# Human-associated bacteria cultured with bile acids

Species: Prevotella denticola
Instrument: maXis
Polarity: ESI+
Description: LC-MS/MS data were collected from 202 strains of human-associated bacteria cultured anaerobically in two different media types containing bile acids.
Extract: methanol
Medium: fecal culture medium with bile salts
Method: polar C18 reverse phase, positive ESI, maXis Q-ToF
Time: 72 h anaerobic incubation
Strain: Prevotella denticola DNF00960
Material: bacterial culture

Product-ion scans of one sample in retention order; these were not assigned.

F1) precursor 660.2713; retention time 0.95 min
378.1746 0.09
264.1434 0.10
247.1371 0.13
246.1339 1.00
228.1218 0.12
218.1375 0.11
210.1137 0.11
200.1283 0.27
133.0522 0.10
97.0299 0.15

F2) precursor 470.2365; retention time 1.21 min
455.2338 1.00
429.2416 0.61
397.1955 0.67
361.6833 0.64
226.1240 0.74
214.1264 0.83
169.1010 0.67
147.0794 0.79
141.1027 0.82
90.0541 0.64

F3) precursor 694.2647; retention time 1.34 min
553.2764 0.10
464.2209 0.11
298.1215 0.22
298.0771 0.10
280.1169 1.00
234.1202 0.15
217.0679 0.10
185.1597 0.11
174.0977 0.10
151.0387 0.12

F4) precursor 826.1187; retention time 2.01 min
672.4370 0.02
624.0116 0.02
623.0320 0.10
622.0280 1.00
621.9414 0.02
205.0978 0.14
189.0741 0.09
188.0711 0.50
130.0714 0.02

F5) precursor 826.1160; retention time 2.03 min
624.0539 0.03
623.0300 0.13
622.0258 1.00
227.0891 0.02
206.1023 0.02
205.0985 0.17
189.0737 0.05
188.0705 0.26

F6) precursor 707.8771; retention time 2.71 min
707.8779 1.00
704.3672 0.05
699.3822 0.10
659.3609 0.09
517.7029 0.05
502.2437 0.06
439.1947 0.05
239.1085 0.05
230.1132 0.06
169.1308 0.07

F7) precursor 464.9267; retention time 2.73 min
410.2490 0.43
393.2249 0.31
355.1624 0.26
326.1730 0.22
223.0753 0.24
197.1120 0.22
170.1378 0.29
169.1339 0.98
116.0716 1.00
86.0975 0.61

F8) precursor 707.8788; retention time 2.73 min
707.8770 1.00
706.3388 0.25
705.3373 0.15
699.3911 0.15
659.8604 0.15
541.2878 0.15
314.1754 0.15
215.1404 0.13
129.1047 0.19
84.0450 0.12

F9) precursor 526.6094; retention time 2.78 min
352.1859 0.12
292.1373 0.12
264.1288 0.16
225.1572 0.13
213.1231 0.15
189.0884 0.11
181.0981 0.16
169.1328 0.13
136.0745 1.00
116.0710 0.13

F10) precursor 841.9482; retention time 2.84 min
574.8037 0.16
537.3065 0.16
536.2819 0.11
535.2859 0.27
507.2926 0.10
424.2181 0.10
423.2076 0.18
422.2074 1.00
394.2029 0.11
337.1861 0.21

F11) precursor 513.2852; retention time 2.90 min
472.2907 0.17
455.2655 0.38
427.2729 0.16
342.1826 0.46
246.1159 0.25
245.1146 1.00
211.1553 0.10
171.1486 0.29
120.0789 0.19
84.0796 0.14

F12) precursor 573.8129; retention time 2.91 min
572.2748 0.29
571.2711 0.30
494.2355 0.25
476.2202 0.34
441.7132 0.31
361.1343 0.27
215.1053 0.65
187.1077 0.99
116.0694 1.00
110.0705 0.69

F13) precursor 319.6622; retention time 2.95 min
280.1691 0.06
245.1278 0.10
227.1050 0.10
217.1354 0.11
199.1071 0.19
183.1096 0.04
166.0890 0.08
121.0866 0.11
120.0806 1.00
103.0562 0.06

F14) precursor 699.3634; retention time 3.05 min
699.3641 1.00
662.3076 0.06
651.8475 0.09
650.8357 0.14
579.8344 0.13
579.3308 0.05
449.2637 0.05
439.2085 0.06
215.1408 0.05
86.0951 0.05

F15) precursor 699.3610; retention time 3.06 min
699.3623 1.00
650.8281 0.04
636.2302 0.03
579.8339 0.10
579.3230 0.07
544.5881 0.03
437.1985 0.05
159.0945 0.03
116.0754 0.04
86.0960 0.07

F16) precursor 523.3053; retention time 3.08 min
494.2303 0.29
476.2179 0.11
466.2585 0.12
266.1201 0.09
251.1543 0.13
244.0966 0.12
230.1593 0.20
229.1571 1.00
223.1549 0.09
110.0721 0.37

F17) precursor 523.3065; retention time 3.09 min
495.2277 0.16
466.2490 0.25
376.1980 0.12
359.2470 0.12
329.1535 0.12
230.1676 0.12
229.1556 1.00
223.1527 0.26
183.1527 0.13
110.0718 0.15

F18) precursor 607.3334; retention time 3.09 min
594.3129 0.15
284.1222 0.21
261.1194 0.13
230.1154 1.00
214.1660 0.14
213.1617 0.18
213.0932 0.15
140.0674 0.22
136.0766 0.39
86.0937 0.20

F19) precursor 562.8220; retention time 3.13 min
472.3002 0.11
427.2826 0.12
342.1789 0.21
246.1153 0.17
245.1140 1.00
199.1453 0.40
189.0827 0.09
171.1474 0.20
86.0982 0.15
84.0436 0.12

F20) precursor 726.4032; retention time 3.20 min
624.3674 0.21
584.3089 0.15
342.1890 0.16
296.1939 0.16
260.0920 0.15
245.1160 1.00
227.1009 0.19
101.0721 0.15
86.0940 0.31
84.0436 0.21

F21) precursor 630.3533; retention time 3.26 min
584.3206 0.10
475.2220 0.15
455.5019 0.10
376.1986 0.13
249.1313 0.11
229.1570 1.00
216.1120 0.12
215.1033 0.17
188.1057 0.17
187.1051 0.15

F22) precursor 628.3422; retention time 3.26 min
607.3224 0.11
503.7524 0.09
462.2883 0.09
413.4820 0.09
383.1938 0.08
245.1344 0.13
230.1659 0.09
229.1556 1.00
187.1088 0.21
150.0593 0.10

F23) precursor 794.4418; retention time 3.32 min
622.8561 0.28
621.3495 0.36
564.8057 1.00
557.3348 0.63
347.2007 0.30
251.1507 0.32
234.1106 0.93
217.0929 0.31
216.0996 0.44
86.0958 0.60

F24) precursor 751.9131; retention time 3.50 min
350.9010 0.21
339.1696 0.19
260.1599 0.49
234.1351 0.26
233.1258 0.32
215.1040 0.37
187.1061 0.21
147.0768 1.00
130.0525 0.32
86.0984 0.19

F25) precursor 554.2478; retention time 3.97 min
554.2448 1.00
539.2408 0.04
537.2390 0.06
536.2401 0.08
518.2328 0.05
502.2228 0.03
186.9593 0.03
166.0497 0.03
164.1129 0.03
148.0010 0.04

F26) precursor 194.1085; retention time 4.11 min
175.0296 0.05
163.9713 0.05
153.1159 0.05
144.0428 0.05
136.0488 0.12
135.0453 1.00
121.0566 0.08
107.0477 0.17
107.0287 0.05
97.0627 0.06

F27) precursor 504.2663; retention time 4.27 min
504.2661 1.00
486.2393 0.34
451.2484 0.08
436.3754 0.07
396.7990 0.05
358.8569 0.09
348.2911 0.06
215.1456 0.07
202.0631 0.06
96.9255 0.09

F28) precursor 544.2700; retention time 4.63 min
544.2696 1.00
515.0012 0.09
511.2246 0.09
475.1322 0.12
444.8279 0.09
353.1624 0.12
307.1566 0.11
199.1810 0.10
158.1521 0.10
152.9815 0.12

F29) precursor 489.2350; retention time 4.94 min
465.2501 0.62
454.2623 0.20
453.2579 0.99
447.2437 0.61
433.2423 0.23
432.2829 0.24
431.2818 1.00
429.2327 0.33
411.2222 0.24
80.9469 0.63

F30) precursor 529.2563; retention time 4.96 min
465.2499 0.12
456.7478 0.11
453.2656 0.06
449.2897 0.10
433.3006 0.06
432.2796 0.21
431.2742 1.00
401.1924 0.07
355.2625 0.07
189.1596 0.07

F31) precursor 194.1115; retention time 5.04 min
170.9116 0.06
137.0485 0.14
136.0452 0.09
136.0203 0.05
135.0445 1.00
131.9510 0.07
121.0170 0.06
107.0499 0.31
98.9873 0.06
76.9270 0.06

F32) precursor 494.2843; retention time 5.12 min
494.2850 1.00
455.8959 0.08
429.7482 0.10
415.8874 0.09
356.9527 0.10
323.0100 0.08
284.9609 0.13
264.0994 0.11
229.9579 0.11
194.9606 0.09

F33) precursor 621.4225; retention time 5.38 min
621.4199 0.19
558.0113 0.48
541.0117 0.15
540.0067 1.00
477.9767 0.36
475.9969 0.22
455.9859 0.16
415.9659 0.12
413.9753 0.24
393.9665 0.24

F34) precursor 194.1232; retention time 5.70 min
189.0211 0.08
159.9693 0.11
152.8676 0.12
136.0476 0.09
135.0443 1.00
133.0584 0.09
131.9563 0.22
121.0643 0.10
108.0482 0.09
107.0496 0.59

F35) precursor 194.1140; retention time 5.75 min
192.1426 0.10
174.1276 0.07
147.0827 0.05
135.0445 1.00
133.9569 0.05
107.0485 0.99
94.9053 0.09
92.8988 0.09
85.9454 0.07
77.0037 0.11

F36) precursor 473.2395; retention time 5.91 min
437.2657 1.00
431.2498 0.14
416.2902 0.19
415.2778 0.67
414.2335 0.13
413.2343 0.13
401.4599 0.11
133.1027 0.12
82.9460 0.19
80.9482 0.94

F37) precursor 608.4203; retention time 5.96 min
467.2680 0.09
450.2638 0.07
449.2596 0.20
432.2595 0.05
431.2473 0.16
403.7697 0.04
394.2642 0.05
358.2819 0.31
357.2795 1.00
339.2669 0.04

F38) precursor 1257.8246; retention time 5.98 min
867.5378 0.02
866.5326 0.04
865.5404 0.07
829.5606 0.03
477.2452 0.03
476.2429 0.07
475.2382 0.43
474.2433 0.26
473.2403 1.00
437.2675 0.02

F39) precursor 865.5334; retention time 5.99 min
476.2561 0.07
475.2385 0.55
474.2441 0.30
474.1799 0.06
473.2411 1.00
473.1992 0.07
473.1516 0.06
438.2581 0.07
437.2631 0.47
80.9485 0.11

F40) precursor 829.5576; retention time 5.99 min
829.5557 0.13
455.2873 0.04
449.2615 0.04
440.2827 0.04
439.2780 0.06
438.2644 0.25
437.2632 1.00
437.1931 0.30
435.2610 0.04
184.0747 0.16

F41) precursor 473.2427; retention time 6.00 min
467.2625 0.12
449.2608 0.24
445.2414 0.10
438.2693 0.23
437.2633 0.77
415.2837 0.57
357.2761 0.09
348.1797 0.09
82.9447 0.34
80.9475 1.00

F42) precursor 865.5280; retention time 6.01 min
476.2386 0.10
475.2378 0.19
474.2458 0.25
473.2401 1.00
439.2719 0.05
437.2634 0.09
415.2921 0.06
200.9522 0.05
82.9438 0.05
80.9477 0.09

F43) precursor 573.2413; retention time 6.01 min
555.2584 0.10
505.2464 0.14
472.9954 0.11
457.1728 0.09
438.2711 0.42
437.2666 1.00
431.2474 0.11
415.2783 0.10
359.1997 0.09
220.9357 0.09

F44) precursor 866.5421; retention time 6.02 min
505.2633 0.11
495.2202 0.07
476.2467 0.14
475.2410 0.43
474.2414 0.21
473.2423 1.00
438.2740 0.12
437.2674 0.39
415.2826 0.10
80.9482 0.22

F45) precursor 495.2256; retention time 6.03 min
495.2195 0.11
449.2646 0.18
438.2620 0.28
437.2631 1.00
437.1996 0.14
366.2098 0.09
263.2053 0.09
225.0612 0.09
178.0085 0.09
158.9621 0.08

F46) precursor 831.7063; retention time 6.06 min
816.9525 0.14
788.2663 0.15
483.2574 0.17
438.2688 0.17
437.2622 0.26
288.9239 0.13
226.9522 0.35
185.0812 0.17
184.0718 1.00
116.0755 0.15

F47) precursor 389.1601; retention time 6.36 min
323.0777 0.53
305.0659 0.33
288.0534 0.20
287.0576 0.68
269.0456 0.21
248.0452 0.20
247.0471 1.00
229.0294 0.21
211.0250 0.43
91.0543 0.35

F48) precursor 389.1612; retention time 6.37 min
324.0724 0.22
323.0777 0.39
305.0645 0.39
288.0542 0.29
287.0561 0.69
248.0467 0.21
247.0439 1.00
229.0342 0.35
212.0290 0.27
91.0551 0.32

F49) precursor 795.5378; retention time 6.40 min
795.5397 1.00
398.8234 0.10
318.8782 0.09
293.3107 0.12
216.9205 0.19
209.0397 0.11
200.9539 0.09
184.0707 0.27
158.9598 0.09
149.0191 0.09

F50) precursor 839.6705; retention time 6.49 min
839.6622 0.15
837.6768 0.25
780.5935 0.34
779.6071 0.16
657.6024 0.26
656.5972 0.62
654.6159 0.24
430.9062 0.16
226.9513 1.00
184.0775 0.23

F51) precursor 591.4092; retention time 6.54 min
591.4084 1.00
450.9860 0.08
388.2426 0.14
317.1134 0.08
254.9015 0.09
252.8746 0.36
190.9213 0.10
184.8897 0.11
147.1104 0.08
113.0633 0.07

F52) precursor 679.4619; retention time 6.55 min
679.4647 0.78
630.6127 0.12
394.9218 0.11
336.9212 0.17
284.8336 0.17
264.2736 0.23
226.9533 0.33
200.9521 1.00
158.9650 0.24
90.9762 0.11

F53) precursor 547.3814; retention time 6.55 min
547.3832 1.00
503.0089 0.11
409.0835 0.10
377.2062 0.11
301.1432 0.10
299.1378 0.22
290.1629 0.11
269.2063 0.10
252.8791 0.21
128.9524 0.10

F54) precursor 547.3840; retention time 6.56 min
547.3818 1.00
545.4008 0.08
503.1461 0.12
488.2907 0.10
411.1106 0.08
286.8144 0.08
184.8929 0.14
158.9645 0.15
128.9522 0.10
80.9461 0.10

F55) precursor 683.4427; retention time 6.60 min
681.7175 0.46
679.9195 0.52
577.5245 0.40
316.9247 0.44
304.1913 0.39
278.2870 0.41
264.2726 1.00
226.9478 0.73
224.0663 0.40
83.0834 0.40

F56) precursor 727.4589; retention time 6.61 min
727.4669 0.24
686.5070 0.04
666.4841 0.06
474.9883 0.04
434.8837 0.03
320.8591 0.06
226.9511 0.08
217.0820 0.04
184.0742 1.00
146.9842 0.05

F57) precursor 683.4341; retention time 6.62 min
683.4317 1.00
359.0316 0.09
350.7993 0.09
322.8900 0.10
265.2644 0.18
264.2780 0.11
252.2701 0.16
226.9471 0.19
206.0229 0.11
203.9076 0.13

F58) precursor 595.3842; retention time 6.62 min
595.3787 1.00
562.3765 0.06
557.7430 0.05
486.7395 0.06
389.3483 0.05
348.8246 0.06
252.8763 0.18
213.0677 0.07
200.9529 0.17
109.1035 0.07

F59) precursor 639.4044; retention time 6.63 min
639.4085 1.00
635.9208 0.16
311.3019 0.17
296.8987 0.11
284.2879 0.11
283.2609 0.10
264.2690 0.24
226.9534 0.34
184.8861 0.18
90.9754 0.11

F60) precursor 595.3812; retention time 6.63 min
595.3804 1.00
592.4067 0.12
525.2975 0.07
464.1997 0.06
320.8670 0.14
315.1915 0.08
264.2608 0.07
241.1300 0.08
184.8918 0.10
184.8754 0.07
